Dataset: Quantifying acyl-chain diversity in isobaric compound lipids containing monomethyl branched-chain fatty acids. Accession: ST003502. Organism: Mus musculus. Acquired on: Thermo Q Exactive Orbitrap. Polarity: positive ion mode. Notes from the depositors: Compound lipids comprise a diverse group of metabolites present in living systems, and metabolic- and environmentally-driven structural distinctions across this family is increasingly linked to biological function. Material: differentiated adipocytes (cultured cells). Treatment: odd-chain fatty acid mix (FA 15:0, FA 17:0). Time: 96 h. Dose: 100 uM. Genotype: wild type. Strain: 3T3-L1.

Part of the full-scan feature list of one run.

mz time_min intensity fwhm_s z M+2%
650.395 2.49 4.1e5 17 2 -
284.206 2.49 3.5e5 16 - -
241.203 2.50 3.4e6 14 2 -
388.254 2.50 1.3e6 17 1 -
386.274 2.50 9.5e5 14 - -
430.301 2.50 7.3e5 16 1 -
520.332 2.50 6.7e5 16 1 -
532.369 2.50 6.6e5 15 - -
328.232 2.50 5.0e5 15 - -
564.359 2.50 4.9e5 16 1 -
516.301 2.50 4.7e5 16 1 -
592.353 2.50 4.0e5 15 1 -
472.275 2.50 3.8e5 16 1 -
481.400 2.51 1.1e6 15 1 -
476.306 2.51 9.3e5 16 1 -
584.356 2.51 5.2e5 17 2 -
692.406 2.51 4.9e5 16 1 -
628.382 2.51 4.5e5 16 1 -
608.385 2.51 3.6e5 16 1 -
606.369 2.53 5.9e5 16 2 -
342.248 2.53 5.0e5 13 1 -
261.130 2.54 4.0e5 15 - -
353.145 2.56 5.3e5 15 - -
320.294 2.56 5.3e5 15 1 -
303.177 2.56 3.7e5 10 - -
325.227 2.59 8.0e5 15 1 -
348.325 2.65 1.7e6 14 - -
325.248 2.65 1.5e6 25 - -
625.430 2.65 1.2e6 3 - -
444.316 2.65 1.2e6 23 - -
590.410 2.65 1.0e6 3 - -
698.477 2.65 9.6e5 3 - -
574.398 2.65 8.5e5 3 - -
680.806 2.66 3.4e6 6 3 -
612.426 2.66 2.2e6 3 3 -
610.425 2.66 2.2e6 4 - -
712.493 2.66 2.0e6 5 2 -
603.418 2.66 1.9e6 5 - -
683.472 2.66 1.8e6 3 2 -
458.331 2.66 1.6e6 8 - -
502.358 2.66 1.6e6 5 - -
602.670 2.66 1.5e6 3 - -
706.493 2.66 1.5e6 5 - -
628.187 2.66 1.5e6 3 - -
400.290 2.66 1.5e6 10 - -
654.451 2.66 1.5e6 4 - -
546.384 2.66 1.4e6 3 - -
604.426 2.66 1.4e6 5 - -
646.698 2.66 1.4e6 3 - -
581.404 2.66 1.4e6 3 - -
756.527 2.66 1.3e6 9 - -
785.540 2.66 1.3e6 3 - -
648.452 2.66 1.3e6 3 - -
661.961 2.66 1.2e6 3 - -
593.413 2.66 1.1e6 3 - -
339.237 2.66 1.1e6 10 - -
778.867 2.66 9.9e5 3 - -
664.462 2.66 9.4e5 5 - -
705.987 2.66 8.8e5 4 - -
271.151 2.66 8.1e5 16 - -
632.941 2.66 8.1e5 5 - -
859.094 2.66 7.9e5 5 - -
719.168 2.67 4.1e6 7 3 -
651.124 2.67 4.1e6 8 3 -
699.821 2.67 3.7e6 7 3 -
748.851 2.67 3.6e6 5 - -
665.800 2.67 3.5e6 8 3 -
733.844 2.67 3.3e6 7 3 -
767.866 2.67 3.1e6 7 3 -
632.108 2.67 3.0e6 4 3 -
714.498 2.67 3.0e6 9 3 -
617.098 2.67 2.9e6 4 3 -
865.600 2.67 2.8e6 8 2 -
668.466 2.67 2.7e6 6 2 -
559.391 2.67 2.6e6 5 - -
639.446 2.67 2.5e6 5 2 -
801.889 2.67 2.3e6 6 3 -
777.871 2.67 2.3e6 6 3 -
749.185 2.67 2.3e6 5 3 -
787.213 2.67 2.3e6 7 3 -
566.399 2.67 2.3e6 4 - -
938.644 2.67 2.2e6 3 2 -
741.514 2.67 2.2e6 4 2 -
909.627 2.67 2.1e6 8 1 -
583.075 2.67 2.1e6 4 3 -
821.899 2.67 2.0e6 5 3 -
816.565 2.67 1.9e6 6 3 -
613.428 2.67 1.9e6 5 2 -
793.050 2.67 1.9e6 5 2 -
967.669 2.67 1.8e6 8 2 -
628.437 2.67 1.8e6 3 - -
662.467 2.67 1.8e6 6 - -
597.755 2.67 1.8e6 10 3 -
690.982 2.67 1.8e6 4 - -
631.691 2.67 1.7e6 4 - -
560.399 2.67 1.7e6 5 - -
814.561 2.67 1.7e6 3 2 -
591.414 2.67 1.7e6 8 - -
850.919 2.67 1.7e6 4 3 -
635.442 2.67 1.6e6 4 - -
516.373 2.67 1.6e6 7 - -
617.180 2.67 1.6e6 4 - -
620.684 2.67 1.6e6 3 2 -
569.400 2.67 1.6e6 6 - -
840.916 2.67 1.6e6 5 3 -
620.932 2.67 1.6e6 3 - -
537.379 2.67 1.5e6 3 - -
855.590 2.67 1.5e6 3 3 -
414.305 2.67 1.5e6 9 - -
605.923 2.67 1.5e6 3 2 -
599.167 2.67 1.5e6 4 - -
577.153 2.67 1.5e6 3 - -
624.684 2.67 1.5e6 3 - -
616.930 2.67 1.5e6 4 - -
617.935 2.67 1.4e6 5 2 -
642.698 2.67 1.4e6 4 2 -
1018.702 2.67 1.4e6 7 2 -
1048.221 2.67 1.4e6 4 - -
887.610 2.67 1.4e6 3 2 -
679.469 2.67 1.3e6 3 - -
865.926 2.67 1.3e6 3 - -
835.910 2.67 1.3e6 5 3 -
580.657 2.67 1.3e6 4 - -
609.924 2.67 1.3e6 4 - -
808.560 2.67 1.3e6 5 - -
549.052 2.67 1.2e6 3 - -
627.937 2.67 1.2e6 4 - -
879.938 2.67 1.2e6 4 - -
653.704 2.67 1.2e6 3 - -
764.029 2.67 1.2e6 5 2 -
594.916 2.67 1.2e6 4 - -
639.194 2.67 1.2e6 4 - -
875.268 2.67 1.2e6 3 3 -
667.963 2.67 1.2e6 3 - -
576.904 2.67 1.2e6 4 - -
642.946 2.67 1.2e6 3 - -
558.644 2.67 1.2e6 3 - -
623.937 2.67 1.2e6 4 - -
870.265 2.67 1.2e6 4 3 -
660.958 2.67 1.1e6 3 - -
910.127 2.67 1.1e6 6 2 -
865.261 2.67 1.0e6 4 - -
588.915 2.67 1.0e6 3 - -
598.919 2.67 9.8e5 4 2 -
649.455 2.67 9.7e5 6 - -
932.140 2.67 9.4e5 5 - -
689.815 2.69 4.2e6 5 3 -
655.792 2.69 4.0e6 6 3 -
850.589 2.69 3.9e6 5 2 -
636.445 2.69 3.9e6 5 3 -
738.513 2.69 3.8e6 6 3 -
621.769 2.69 3.6e6 6 3 -
753.189 2.69 3.1e6 6 3 -
757.860 2.69 2.9e6 5 3 -
772.535 2.69 2.8e6 5 3 -
697.488 2.69 2.8e6 6 2 -
587.747 2.69 2.7e6 5 3 -
894.621 2.69 2.6e6 10 2 -
624.441 2.69 2.5e6 6 2 -
923.638 2.69 2.4e6 7 2 -
595.419 2.69 2.4e6 6 2 -
806.892 2.69 2.2e6 5 3 -
843.589 2.69 2.1e6 10 2 -
791.882 2.69 2.1e6 4 3 -
544.387 2.69 2.1e6 7 - -
952.658 2.69 2.0e6 5 2 -
777.208 2.69 2.0e6 5 - -
822.071 2.69 1.9e6 5 2 -
945.655 2.69 1.8e6 10 2 -
553.724 2.69 1.8e6 4 3 -
515.365 2.69 1.8e6 6 - -
826.239 2.69 1.8e6 4 3 -
821.235 2.69 1.7e6 5 - -
974.673 2.69 1.7e6 6 2 -
606.174 2.69 1.7e6 7 - -
595.167 2.69 1.7e6 4 - -
568.400 2.69 1.6e6 4 3 -
720.003 2.69 1.6e6 5 2 -
573.154 2.69 1.6e6 4 - -
1003.692 2.69 1.6e6 5 2 -
916.636 2.69 1.5e6 10 2 -
1025.707 2.69 1.5e6 5 2 -
609.678 2.69 1.5e6 3 - -
996.690 2.69 1.4e6 9 2 -
860.592 2.69 1.3e6 5 3 -
1069.735 2.69 1.2e6 6 - -
1011.698 2.69 1.2e6 8 2 -
547.387 2.69 1.2e6 10 - -
583.911 2.69 1.1e6 5 2 -
845.587 2.69 1.1e6 6 3 -
493.352 2.69 1.0e6 3 - -
295.211 2.69 7.8e5 16 - -
879.611 2.70 3.6e6 5 2 -
607.094 2.70 3.5e6 6 3 -
723.837 2.70 3.4e6 6 3 -
743.185 2.70 3.3e6 6 3 -
713.834 2.70 3.2e6 6 3 -
728.509 2.70 3.1e6 6 3 -
762.866 2.70 3.1e6 5 3 -
558.397 2.70 3.0e6 9 3 -
726.510 2.70 2.8e6 7 2 -
901.624 2.70 2.5e6 5 2 -
930.646 2.70 2.5e6 5 2 -
573.071 2.70 2.5e6 5 - -
799.557 2.70 2.3e6 6 2 -
872.607 2.70 2.1e6 9 2 -
770.536 2.70 2.1e6 6 2 -
981.679 2.70 2.1e6 5 2 -
675.976 2.70 2.0e6 5 2 -
646.955 2.70 1.8e6 6 - -
749.024 2.70 1.7e6 5 - -
539.049 2.70 1.5e6 5 3 -
811.230 2.70 1.4e6 4 3 -
830.911 2.70 1.3e6 5 3 -
587.665 2.70 1.2e6 4 - -
472.347 2.70 1.2e6 12 - -
1054.728 2.70 1.2e6 5 2 -
796.554 2.70 1.1e6 8 3 -
1084.249 2.70 1.1e6 5 - -
815.901 2.70 9.1e5 3 3 -
645.789 2.72 4.0e6 6 3 -
679.811 2.72 3.7e6 6 3 -
592.419 2.72 3.3e6 5 3 -
828.577 2.72 3.0e6 5 2 -
908.632 2.72 2.8e6 6 2 -
747.856 2.72 2.6e6 5 3 -
413.265 2.72 2.6e6 17 1 -
653.462 2.72 2.2e6 6 2 -
704.998 2.72 2.0e6 6 - -
1010.700 2.72 1.6e6 5 2 -
781.879 2.72 1.5e6 4 3 -
551.394 2.72 1.4e6 7 - -
1032.714 2.72 1.3e6 4 2 -
1062.236 2.72 1.2e6 3 2 -
602.928 2.72 1.2e6 10 - -
524.374 2.72 1.1e6 4 - -
806.563 2.73 4.2e6 7 2 -
665.136 2.73 4.0e6 6 3 -
631.113 2.73 3.7e6 6 3 -
597.091 2.73 3.6e6 6 3 -
611.766 2.73 3.4e6 7 3 -
857.598 2.73 3.3e6 5 2 -
226.180 2.73 3.1e6 12 - -
755.530 2.73 3.1e6 7 2 -
699.158 2.73 3.0e6 6 3 -
886.619 2.73 3.0e6 6 2 -
577.743 2.73 2.8e6 5 3 -
733.181 2.73 2.1e6 5 - -
959.666 2.73 2.1e6 4 2 -
543.721 2.73 2.0e6 5 3 -
988.688 2.73 1.8e6 3 2 -
580.413 2.73 1.6e6 10 2 -
767.204 2.73 1.4e6 6 3 -
752.528 2.73 1.2e6 6 3 -
1039.721 2.73 1.1e6 3 2 -
244.190 2.73 1.0e6 12 - -
801.226 2.73 9.2e5 3 - -
266.172 2.73 8.5e5 7 - -
510.033 2.73 7.9e5 5 - -
835.585 2.75 4.2e6 6 2 -
784.551 2.75 3.9e6 5 2 -
813.572 2.75 3.5e6 7 2 -
684.483 2.75 3.5e6 6 3 -
650.460 2.75 3.4e6 6 3 -
669.808 2.75 3.3e6 6 3 -
711.504 2.75 3.1e6 8 2 -
864.606 2.75 3.0e6 6 2 -
682.483 2.75 3.0e6 6 2 -
601.763 2.75 3.0e6 6 3 -
582.415 2.75 2.7e6 7 3 -
718.840 2.75 2.7e6 6 - -
734.019 2.75 2.7e6 7 2 -
563.068 2.75 2.7e6 5 3 -
915.640 2.75 2.6e6 6 2 -
937.653 2.75 2.6e6 5 2 -
703.830 2.75 2.3e6 6 3 -
381.310 2.75 2.3e6 15 - -
548.393 2.75 2.1e6 6 3 -
609.436 2.75 1.9e6 8 2 -
966.674 2.75 1.7e6 6 2 -
529.045 2.75 1.6e6 5 3 -
737.853 2.75 1.5e6 6 3 -
419.261 2.75 1.4e6 16 - -
631.951 2.75 1.4e6 7 2 -
403.292 2.75 1.3e6 7 - -
413.211 2.75 1.3e6 7 - -
1018.210 2.75 1.2e6 5 - -
309.226 2.75 1.1e6 15 - -
786.550 2.75 1.1e6 9 3 -
500.360 2.75 9.6e5 7 - -
1069.244 2.75 9.4e5 3 - -
370.279 2.75 7.9e5 13 - -
281.195 2.75 6.5e5 11 - -
616.439 2.76 3.5e6 10 3 -
635.785 2.76 3.4e6 6 3 -
740.525 2.76 3.2e6 9 2 -
842.593 2.76 2.8e6 7 2 -
893.627 2.76 2.4e6 7 2 -
689.155 2.76 2.0e6 8 - -
660.973 2.76 2.0e6 7 - -
367.268 2.76 1.7e6 15 - -
944.661 2.76 1.6e6 5 2 -
533.718 2.76 1.4e6 6 3 -
391.229 2.76 1.2e6 15 - -
514.374 2.76 1.0e6 12 3 -
995.695 2.76 9.3e5 5 2 -
757.200 2.76 6.1e5 6 3 -
791.559 2.77 4.0e6 8 2 -
621.110 2.77 2.6e6 6 3 -
553.065 2.77 2.2e6 6 3 -
723.177 2.77 1.3e6 6 3 -
428.321 2.77 1.0e6 16 - -
251.185 2.77 7.3e5 15 - -
727.849 2.77 4.9e5 6 3 -
478.347 2.77 4.8e5 5 - -
718.510 2.79 4.1e6 10 2 -
442.337 2.79 3.6e6 16 1 -
769.546 2.79 3.6e6 8 2 -
820.580 2.79 2.9e6 7 2 -
567.740 2.79 2.5e6 7 3 -
587.087 2.79 2.4e6 7 3 -
329.192 2.79 2.4e6 16 - -
638.457 2.79 2.3e6 9 2 -
655.133 2.79 2.2e6 7 3 -
640.457 2.79 2.1e6 6 3 -
871.614 2.79 2.0e6 8 2 -
387.234 2.79 1.8e6 17 - -
922.648 2.79 1.8e6 6 2 -
606.435 2.79 1.7e6 9 3 -
572.415 2.79 1.5e6 13 3 -
900.636 2.79 1.3e6 8 2 -
973.682 2.79 1.1e6 6 2 -
587.926 2.79 1.0e6 8 - -
406.352 2.79 9.4e5 11 - -
519.042 2.79 7.7e5 7 3 -
742.526 2.79 7.4e5 5 3 -
389.250 2.79 6.2e5 9 - -
667.478 2.80 2.7e6 8 2 -
674.481 2.80 2.4e6 10 3 -
798.567 2.80 2.3e6 8 2 -
849.601 2.80 1.9e6 8 2 -
362.326 2.80 1.8e6 15 - -
538.389 2.80 1.2e6 6 3 -
616.946 2.80 1.2e6 8 - -
659.805 2.80 1.1e6 8 3 -
708.502 2.80 1.0e6 8 3 -
693.827 2.80 1.0e6 8 3 -
530.389 2.80 9.6e5 12 - -
951.669 2.80 9.3e5 6 2 -
425.310 2.80 8.0e5 13 - -
1054.741 2.80 7.9e5 5 - -
536.390 2.80 7.7e5 8 2 -
929.656 2.80 7.4e5 7 2 -
299.182 2.80 6.8e5 13 - -
981.192 2.80 6.5e5 4 - -
412.290 2.80 6.3e5 12 - -
241.140 2.80 6.0e5 10 - -
357.224 2.80 5.7e5 13 - -
470.332 2.80 5.3e5 14 - -
1002.703 2.80 4.9e5 5 2 -
747.533 2.82 3.1e6 9 2 -
696.499 2.82 2.6e6 9 2 -
625.782 2.82 1.5e6 6 3 -
591.759 2.82 1.2e6 8 3 -
558.071 2.82 9.2e5 8 - -
207.099 2.82 8.2e5 15 - -
250.177 2.82 4.4e5 8 - -
594.432 2.83 1.4e6 10 2 -
253.140 2.83 1.1e6 16 - -
387.180 2.83 1.1e6 15 - -
645.130 2.83 9.3e5 8 - -
507.368 2.83 5.7e5 8 - -
326.253 2.83 5.3e5 12 - -
504.367 2.83 5.1e5 5 - -
645.465 2.85 3.0e6 9 2 -
776.554 2.85 2.4e6 9 2 -
293.108 2.85 1.5e6 16 - -
878.622 2.85 1.3e6 7 2 -
565.410 2.85 1.0e6 10 2 -
856.610 2.85 1.0e6 8 2 -
611.106 2.85 9.5e5 8 3 -
577.084 2.85 8.1e5 9 3 -
679.152 2.85 6.1e5 8 3 -
340.269 2.85 6.1e5 11 - -
543.899 2.85 4.7e5 10 - -
698.834 2.85 3.8e5 8 - -
725.520 2.86 2.5e6 9 2 -
384.295 2.86 1.7e6 16 - -
674.988 2.86 1.5e6 9 - -
827.588 2.86 1.5e6 9 2 -
805.575 2.86 1.5e6 9 2 -
343.208 2.86 1.2e6 14 - -
432.237 2.86 1.1e6 15 - -
340.248 2.86 1.1e6 14 - -
557.737 2.86 1.0e6 9 - -
405.245 2.86 8.5e5 14 - -
297.166 2.86 8.4e5 15 - -
907.642 2.86 7.9e5 9 2 -
588.432 2.86 7.9e5 14 - -
630.788 2.86 7.4e5 5 - -
